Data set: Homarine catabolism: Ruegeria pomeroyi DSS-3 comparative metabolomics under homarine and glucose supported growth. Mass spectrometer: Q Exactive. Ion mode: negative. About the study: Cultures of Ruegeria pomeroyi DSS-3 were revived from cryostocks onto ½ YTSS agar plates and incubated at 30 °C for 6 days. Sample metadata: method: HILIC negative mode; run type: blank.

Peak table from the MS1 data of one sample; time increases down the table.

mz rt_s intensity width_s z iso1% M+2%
126.0297 1029 3.6e4 21 - - -
137.0458 1029 3.3e4 21 - - -
154.0612 1029 3.2e4 20 - - -
155.9460 1030 3.7e4 20 - - -
69.0081 1032 7.1e4 42 - - -
67.0289 1032 5.6e4 14 - - -
76.9868 1032 5.3e4 27 - - -
179.0567 1032 3.1e4 7 - - -
214.0804 1034 1.2e5 55 - - -
129.0545 1034 4.8e4 30 - - -
262.9072 1035 6.4e4 25 - - -
104.0241 1035 3.2e4 14 - - -
222.9145 1036 1.1e5 123 - - -
139.9744 1036 3.7e4 15 - - -
203.0932 1038 4.9e4 19 - - -
174.0664 1039 5.8e4 17 - - -
191.0567 1039 4.8e4 12 - - -
228.0884 1039 3.3e4 6 - - -
142.9621 1039 3.1e4 5 - - -
95.9789 1040 2.8e5 8 - - -
136.9390 1041 4.4e4 48 - - -
328.8781 1041 3.3e4 23 - - -
112.9844 1042 3.4e5 25 - - -
100.9843 1043 2.0e5 277 - - -
93.0333 1043 1.5e5 140 - - -
61.0168 1043 1.1e5 8 - - -
115.0024 1043 4.0e4 19 - - -
157.0112 1044 5.7e4 104 - - -
82.9597 1044 4.5e4 40 - - -
123.9872 1044 3.2e4 17 - - -
74.9925 1046 2.6e5 193 - - -
246.9297 1046 7.0e4 43 - - -
320.8955 1046 3.6e4 16 - - -
61.0260 1047 5.3e4 31 - - -
225.0037 1047 3.6e4 9 - - -
152.9166 1049 4.0e4 27 - - -
188.9535 1049 3.5e4 9 - - -
126.0297 1049 3.5e4 28 - - -
75.9933 1050 4.8e4 63 - - -
226.8308 1050 4.3e4 136 - - -
